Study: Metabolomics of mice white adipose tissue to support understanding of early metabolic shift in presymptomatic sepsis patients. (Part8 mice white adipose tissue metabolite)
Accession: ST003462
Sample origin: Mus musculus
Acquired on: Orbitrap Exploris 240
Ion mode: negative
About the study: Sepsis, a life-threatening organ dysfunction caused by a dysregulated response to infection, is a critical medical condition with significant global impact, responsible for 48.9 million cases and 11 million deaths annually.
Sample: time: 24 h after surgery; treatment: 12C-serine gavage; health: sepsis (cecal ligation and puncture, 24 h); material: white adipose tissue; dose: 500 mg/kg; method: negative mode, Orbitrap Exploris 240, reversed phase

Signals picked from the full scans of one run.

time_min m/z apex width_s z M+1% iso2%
12.29 346.864 4.9e4 132 - - -
12.29 158.939 4.2e4 35 - - -
12.29 667.704 3.8e4 9 - - -
12.29 186.934 3.4e4 18 - - -
12.29 173.876 3.4e4 13 - - -
12.29 218.868 3.3e4 14 - - -
12.29 437.814 3.2e4 20 - - -
12.29 679.705 3.1e4 13 - - -
12.29 136.906 3.0e4 64 - - -
12.29 582.881 2.8e4 14 - - -
12.30 305.870 5.0e4 31 - - -
12.30 518.831 4.5e4 50 - - -
12.30 612.748 4.3e4 7 - - -
12.30 365.884 3.9e4 24 - - -
12.30 816.712 3.0e4 6 - - -
12.30 189.940 2.9e4 7 - - -
12.30 553.876 2.9e4 3 - - -
12.32 327.906 3.9e4 26 - - -
12.32 617.767 3.5e4 6 - - -
12.32 236.920 2.9e4 59 - - -
12.32 539.826 2.7e4 4 - - -
12.33 223.901 1.1e5 9 - - -
12.33 535.807 3.3e4 23 - - -
12.33 481.793 3.1e4 7 - - -
12.33 347.841 3.1e4 7 - - -
12.33 214.926 2.9e4 5 - - -
12.33 598.778 2.7e4 5 - - -
12.34 766.695 3.7e4 21 - - -
12.34 417.849 3.6e4 21 - - -
12.34 324.846 3.4e4 5 - - -
12.34 246.908 3.4e4 7 - - -
12.34 532.811 3.4e4 5 - - -
12.34 192.890 3.2e4 3 - - -
12.34 357.922 3.2e4 7 - - -
12.34 756.740 2.8e4 6 - - -
12.35 525.771 3.4e4 11 - - -
12.35 256.867 3.3e4 9 - - -
12.35 324.908 3.2e4 11 - - -
12.35 439.837 2.7e4 7 - - -
12.36 320.834 3.7e4 39 - - -
12.36 426.829 3.6e4 39 - - -
12.36 744.784 3.2e4 7 - - -
12.37 673.742 5.0e4 13 - - -
12.37 556.720 4.3e4 38 - - -
12.37 179.903 3.0e4 7 - - -
12.38 102.934 7.7e4 6 - - -
12.38 402.867 5.3e4 224 - - -
12.38 209.919 4.0e4 7 - - -
12.40 223.901 1.1e5 3 - - -
12.40 454.135 4.2e4 8 - - -
12.40 89.941 3.8e4 16 - - -
12.40 158.893 3.6e4 39 - - -
12.40 407.878 3.3e4 4 - - -
12.40 494.816 3.2e4 8 - - -
12.40 182.902 3.1e4 37 - - -
12.40 154.974 3.1e4 11 - - -
12.40 330.827 2.9e4 14 - - -
12.40 147.935 2.8e4 7 - - -
12.41 314.848 3.5e4 4 - - -
12.41 348.839 3.1e4 14 - - -
12.41 350.858 2.9e4 9 - - -
12.42 464.164 6.8e4 7 - - -
12.42 624.707 5.2e4 25 - - -
12.42 624.755 4.5e4 16 - - -
12.42 147.939 4.3e4 203 - - -
12.42 557.871 4.0e4 46 - - -
12.42 187.873 3.2e4 9 - - -
12.42 591.762 2.9e4 8 - - -
12.43 223.951 4.4e4 128 - - -
12.43 544.818 4.4e4 60 - - -
12.43 522.777 3.9e4 18 - - -
12.43 456.132 3.0e4 4 - - -
12.43 218.868 2.7e4 6 - - -
12.43 167.923 2.7e4 8 - - -
12.44 162.934 3.7e4 32 - - -
12.44 218.952 3.4e4 26 - - -
12.44 165.894 3.2e4 3 - - -
12.44 230.905 2.8e4 5 - - -
12.45 463.891 3.8e4 16 - - -
12.45 321.872 3.8e4 9 - - -
12.45 228.897 3.5e4 32 - - -
12.45 246.908 3.5e4 3 - - -
12.45 468.816 3.2e4 4 - - -
12.45 306.924 2.9e4 8 - - -
12.45 403.849 2.9e4 5 - - -
12.46 102.934 7.3e4 5 - - -
12.46 149.004 5.5e4 89 - - -
12.46 251.915 3.6e4 20 - - -
12.46 602.765 3.4e4 15 - - -
12.46 657.717 3.2e4 7 - - -
12.46 187.097 2.9e4 7 - - -
12.46 538.826 2.9e4 18 - - -
12.47 515.823 5.0e4 124 - - -
12.47 488.808 3.2e4 27 - - -
12.47 592.763 3.0e4 9 - - -
12.47 215.862 2.8e4 6 - - -
12.48 223.901 1.4e5 5 - - -
12.48 219.951 1.1e5 11 - - -
12.48 358.841 5.3e4 95 - - -
12.48 147.942 4.0e4 8 - - -
12.48 451.808 3.7e4 32 - - -
12.49 330.899 3.4e4 22 - - -
12.49 398.887 3.1e4 3 - - -
12.49 328.890 2.9e4 6 - - -
12.51 241.914 3.8e4 16 - - -
12.51 319.889 3.6e4 7 - - -
12.52 219.951 9.6e4 4 - - -
12.52 538.801 4.1e4 51 - - -
12.52 248.922 3.1e4 12 - - -
12.52 407.878 2.8e4 4 - - -
12.53 223.901 9.3e4 5 - - -
12.53 464.803 4.5e4 82 - - -
12.53 417.850 3.6e4 5 - - -
12.53 290.890 3.3e4 7 - - -
12.53 186.934 3.1e4 12 - - -
12.53 256.867 3.0e4 18 - - -
12.54 306.859 3.0e4 4 - - -
12.55 384.874 4.6e4 22 - - -
12.55 118.993 3.4e4 3 - - -
12.55 481.792 3.4e4 5 - - -
12.55 276.896 3.3e4 24 - - -
12.55 553.876 2.7e4 7 - - -
12.56 496.790 5.0e4 28 - - -
12.56 166.994 4.1e4 63 - - -
12.56 606.789 3.7e4 6 - - -
12.57 264.889 3.3e4 6 - - -
12.57 404.954 2.8e4 7 - - -
12.58 216.870 4.4e4 39 - - -
12.59 127.942 4.8e4 16 - - -
12.59 147.947 4.7e4 45 - - -
12.59 146.884 3.8e4 12 - - -
12.59 550.800 3.2e4 5 - - -
12.59 860.677 2.9e4 9 - - -
12.59 328.890 2.9e4 4 - - -
12.60 324.908 3.3e4 14 - - -
12.60 208.977 3.0e4 15 - - -
12.60 472.812 2.7e4 9 - - -
12.62 251.915 3.9e4 11 - - -
12.62 756.740 3.7e4 6 - - -
12.62 667.704 2.9e4 4 - - -
12.63 176.949 3.6e4 25 - - -
12.63 333.864 3.4e4 9 - - -
12.64 219.951 1.1e5 5 - - -
12.64 305.910 3.2e4 7 - - -
12.66 157.863 4.7e4 25 - - -
12.66 748.723 4.1e4 7 - - -
12.66 100.953 3.5e4 20 - - -
12.66 221.842 3.5e4 11 - - -
12.66 228.897 3.3e4 8 - - -
12.66 147.942 3.2e4 4 - - -
12.66 186.888 3.1e4 6 - - -
12.66 644.851 2.9e4 3 - - -
12.66 582.881 2.8e4 18 - - -
12.67 223.901 1.2e5 18 - - -
12.67 306.908 4.0e4 28 - - -
12.67 101.981 3.7e4 21 - - -
12.67 192.890 3.6e4 18 - - -
12.67 522.776 3.5e4 18 - - -
12.67 617.768 3.5e4 5 - - -
12.67 256.920 3.1e4 15 - - -
12.67 321.889 2.7e4 7 - - -
12.67 337.875 2.7e4 14 - - -
12.68 102.934 8.6e4 11 - - -
12.68 202.929 3.7e4 7 - - -
12.68 292.883 3.5e4 16 - - -
12.68 141.936 3.3e4 6 - - -
12.68 455.787 3.0e4 7 - - -
12.69 285.853 3.6e4 20 - - -
12.69 414.851 3.2e4 17 - - -
12.69 561.866 2.8e4 9 - - -
12.70 480.793 3.2e4 6 - - -
12.71 204.897 3.3e4 7 - - -
12.71 330.899 3.0e4 4 - - -
12.71 262.858 2.7e4 14 - - -
12.71 495.791 2.7e4 8 - - -
12.72 238.858 4.2e4 39 - - -
12.72 407.879 3.1e4 20 - - -
12.72 418.846 3.1e4 4 - - -
12.72 123.911 3.0e4 10 - - -
12.74 178.904 2.9e4 9 - - -
12.74 158.893 2.8e4 4 - - -
12.75 231.871 5.2e4 59 - - -
12.75 517.779 4.0e4 6 - - -
12.75 189.889 3.7e4 24 - - -
12.75 463.890 3.2e4 15 - - -
12.75 394.817 3.0e4 9 - - -
12.75 138.899 2.9e4 5 - - -
12.75 187.098 2.8e4 13 - - -
12.76 200.859 1.0e5 4 - - -
12.76 219.951 9.6e4 9 - - -
12.76 241.914 5.6e4 7 - - -
12.76 171.947 4.1e4 13 - - -
12.76 260.902 4.0e4 15 - - -
12.76 284.878 3.9e4 9 - - -
12.76 124.891 3.6e4 32 - - -
12.76 452.923 3.4e4 30 - - -
12.76 174.952 3.3e4 15 - - -
12.76 344.864 2.7e4 9 - - -
12.77 342.854 3.9e4 104 - - -
12.77 327.906 3.5e4 66 - - -
12.77 611.717 3.5e4 11 - - -
12.77 450.842 2.8e4 11 - - -
12.78 579.813 3.5e4 11 - - -
12.78 203.074 3.2e4 11 - - -
12.79 162.933 3.7e4 22 - - -
12.79 748.723 3.4e4 5 - - -
12.79 348.839 3.3e4 13 - - -
12.79 208.977 3.0e4 8 - - -
12.80 462.878 8.1e4 62 - - -
12.80 451.808 3.2e4 11 - - -
12.81 102.934 7.0e4 7 - - -
12.81 679.705 4.3e4 27 - - -
12.81 266.896 3.8e4 18 - - -
12.81 496.790 3.7e4 5 - - -
12.81 154.974 3.1e4 14 - - -
12.81 130.984 2.9e4 9 - - -
12.82 209.919 3.8e4 5 - - -
12.82 264.889 3.1e4 20 - - -
12.82 167.924 2.7e4 14 - - -
12.83 507.876 3.9e4 43 - - -
12.83 193.839 2.9e4 22 - - -
12.83 204.897 2.9e4 5 - - -
12.85 186.888 3.4e4 7 - - -
12.85 180.919 3.0e4 5 - - -
12.85 236.920 3.0e4 38 - - -
12.85 209.928 2.7e4 16 - - -
12.86 328.890 3.8e4 11 - - -
12.86 778.711 3.7e4 24 - - -
12.86 766.695 3.3e4 9 - - -
12.86 244.884 3.1e4 9 - - -
12.86 187.097 3.0e4 11 - - -
12.87 219.951 1.1e5 6 - - -
12.87 617.767 3.3e4 7 - - -
12.87 271.874 3.1e4 6 - - -
12.88 669.749 4.1e4 28 - - -
12.88 790.696 3.2e4 4 - - -
12.89 102.934 7.7e4 5 - - -
12.89 612.749 3.7e4 6 - - -
12.89 220.945 3.6e4 9 - - -
12.89 606.735 3.0e4 7 - - -
12.91 146.884 3.5e4 15 - - -
12.91 541.824 3.4e4 25 - - -
12.91 230.905 3.0e4 5 - - -
12.91 191.937 2.9e4 4 - - -
12.91 246.908 2.7e4 12 - - -
12.92 165.844 3.8e4 18 - - -
12.92 181.907 3.5e4 24 - - -
12.92 483.792 3.4e4 11 - - -
12.93 219.951 1.3e5 20 - - -
12.93 223.901 1.1e5 8 - - -
12.93 158.939 4.6e4 33 - - -
12.93 259.872 4.2e4 3 - - -
12.93 251.915 3.8e4 5 - - -
12.93 312.837 3.6e4 4 - - -
12.93 451.808 3.2e4 3 - - -
12.93 418.846 3.0e4 12 - - -
12.93 525.772 2.9e4 5 - - -
12.93 561.865 2.8e4 9 - - -
12.95 174.952 4.5e4 26 - - -
12.95 241.914 4.3e4 9 - - -
12.95 538.826 3.8e4 25 - - -
12.95 342.825 3.7e4 3 - - -
12.95 302.874 3.7e4 39 - - -
12.95 367.877 3.6e4 20 - - -
12.95 248.922 3.5e4 20 - - -
12.95 414.851 3.5e4 14 - - -
12.96 690.750 4.6e4 56 - - -
12.96 320.834 4.1e4 5 - - -
12.96 306.908 3.3e4 12 - - -
12.96 611.717 3.0e4 6 - - -
12.96 340.203 3.0e4 5 - - -
12.97 114.949 3.9e4 10 - - -
12.97 100.905 3.4e4 16 - - -
12.97 218.952 3.1e4 9 - - -
12.97 168.836 2.7e4 12 - - -
12.98 102.934 8.4e4 7 - - -
12.98 390.873 4.8e4 59 - - -
12.98 641.777 4.0e4 9 - - -
12.98 672.780 3.7e4 13 - - -
12.98 517.779 3.2e4 8 - - -
12.98 598.780 2.7e4 5 - - -
12.99 178.904 4.0e4 26 - - -
13.00 127.942 4.8e4 12 - - -
13.00 496.790 3.8e4 47 - - -
13.00 325.907 3.7e4 50 - - -
13.00 174.865 3.2e4 6 - - -
13.01 474.192 1.2e5 9 - - -
13.01 487.170 7.5e4 7 - - -
13.01 536.166 7.0e4 7 - - -
13.01 756.025 5.9e4 7 - - -
13.01 793.691 4.2e4 32 - - -
13.01 532.151 3.2e4 3 - - -
13.01 102.957 3.1e4 8 - - -
13.02 477.141 8.9e4 7 - - -
13.02 766.053 8.2e4 7 - - -
13.02 429.267 5.2e4 7 - - -
13.02 159.887 4.7e4 22 - - -
13.02 308.864 4.6e4 7 - - -
13.02 503.156 4.5e4 4 - - -
13.02 450.842 4.4e4 7 - - -
13.02 372.901 3.9e4 18 - - -
13.02 517.241 3.6e4 6 - - -
13.03 526.137 4.4e4 6 - - -
13.03 458.129 4.2e4 5 - - -
13.03 488.778 3.9e4 7 - - -
13.03 546.195 3.7e4 5 - - -
13.03 404.954 2.7e4 9 - - -
13.04 191.932 6.5e4 15 - - -
13.04 507.876 4.0e4 26 - - -
13.04 475.196 3.3e4 5 - - -
13.04 355.849 2.7e4 6 - - -
13.05 102.934 7.0e4 6 - - -
13.05 199.887 4.3e4 107 - - -
13.05 616.769 3.8e4 9 - - -
13.05 451.808 3.4e4 12 - - -
13.05 191.946 3.2e4 14 - - -
13.05 722.793 2.9e4 5 - - -
13.07 166.994 4.0e4 45 - - -
13.07 186.934 3.6e4 32 - - -
13.07 172.830 3.3e4 7 - - -
13.07 483.792 3.2e4 19 - - -
13.07 398.887 3.2e4 22 - - -
13.07 748.725 3.1e4 9 - - -
13.07 208.977 3.0e4 10 - - -
13.07 365.884 3.0e4 6 - - -
13.07 466.795 2.9e4 3 - - -
13.08 321.872 3.5e4 8 - - -
13.08 134.988 3.0e4 6 - - -
13.08 644.850 2.9e4 7 - - -
13.08 159.878 2.8e4 4 - - -
13.09 678.797 3.4e4 32 - - -
13.09 290.890 3.3e4 32 - - -
13.09 319.890 3.1e4 11 - - -
13.09 408.843 2.9e4 4 - - -
13.09 147.935 2.8e4 7 - - -
13.10 550.800 4.2e4 15 - - -
13.10 162.934 3.8e4 15 - - -
13.10 126.874 3.6e4 12 - - -
13.10 187.097 3.4e4 5 - - -
13.10 127.942 3.3e4 7 - - -
13.10 131.944 3.2e4 6 - - -
13.10 259.872 3.1e4 5 - - -
13.10 186.114 3.1e4 17 - - -
13.11 463.890 3.8e4 22 - - -
13.11 557.871 3.1e4 5 - - -
13.11 535.807 3.1e4 9 - - -
13.11 152.978 3.0e4 12 - - -
13.12 133.904 4.2e4 76 - - -
13.12 598.854 4.0e4 83 - - -
13.12 517.779 3.4e4 9 - - -
13.13 198.932 5.2e4 244 - - -
13.13 437.814 3.8e4 26 - - -
13.13 154.974 3.6e4 59 - - -
13.13 579.812 3.6e4 13 - - -
13.13 173.876 3.5e4 10 - - -
13.13 403.849 3.1e4 8 - - -
13.14 297.925 4.7e4 64 - - -
13.15 462.878 6.4e4 9 - - -
13.15 182.902 4.1e4 17 - - -
13.15 690.750 3.6e4 30 - - -
13.15 159.008 2.7e4 6 - - -
13.16 256.921 4.4e4 26 - - -
13.16 384.874 3.9e4 27 - - -
13.16 477.779 2.9e4 7 - - -
13.16 526.810 2.8e4 6 - - -
13.16 388.890 2.6e4 8 - - -
13.17 136.906 3.6e4 21 - - -
13.17 624.707 3.5e4 20 - - -
13.17 582.881 3.3e4 15 - - -
13.17 320.834 3.2e4 20 - - -
13.17 302.874 3.2e4 9 - - -
13.19 203.074 3.6e4 9 - - -
13.19 455.786 3.5e4 7 - - -
13.19 186.888 3.2e4 9 - - -
13.19 187.097 3.1e4 9 - - -
13.20 102.934 6.7e4 7 - - -
13.20 141.936 3.8e4 16 - - -
13.20 214.880 3.7e4 27 - - -
13.20 117.000 3.4e4 15 - - -
13.20 318.872 3.2e4 10 - - -
13.20 533.808 3.0e4 7 - - -
13.20 342.825 2.7e4 3 - - -
13.21 357.922 4.6e4 73 - - -
13.21 488.778 3.7e4 4 - - -
13.21 790.696 3.5e4 6 - - -
13.21 318.891 3.3e4 10 - - -
13.21 355.849 3.1e4 10 - - -
13.21 561.865 2.7e4 9 - - -
13.22 147.942 4.1e4 17 - - -
13.22 330.899 3.5e4 22 - - -
13.22 340.203 3.4e4 7 - - -
13.22 256.868 3.3e4 7 - - -
13.22 284.878 3.0e4 5 - - -
13.25 519.778 4.5e4 66 - - -
13.25 314.848 2.8e4 7 - - -
13.25 582.881 2.7e4 4 - - -
13.26 219.951 9.6e4 9 - - -
13.26 134.895 9.3e4 7 - - -
13.26 158.939 4.4e4 57 - - -
13.26 271.874 4.0e4 40 - - -
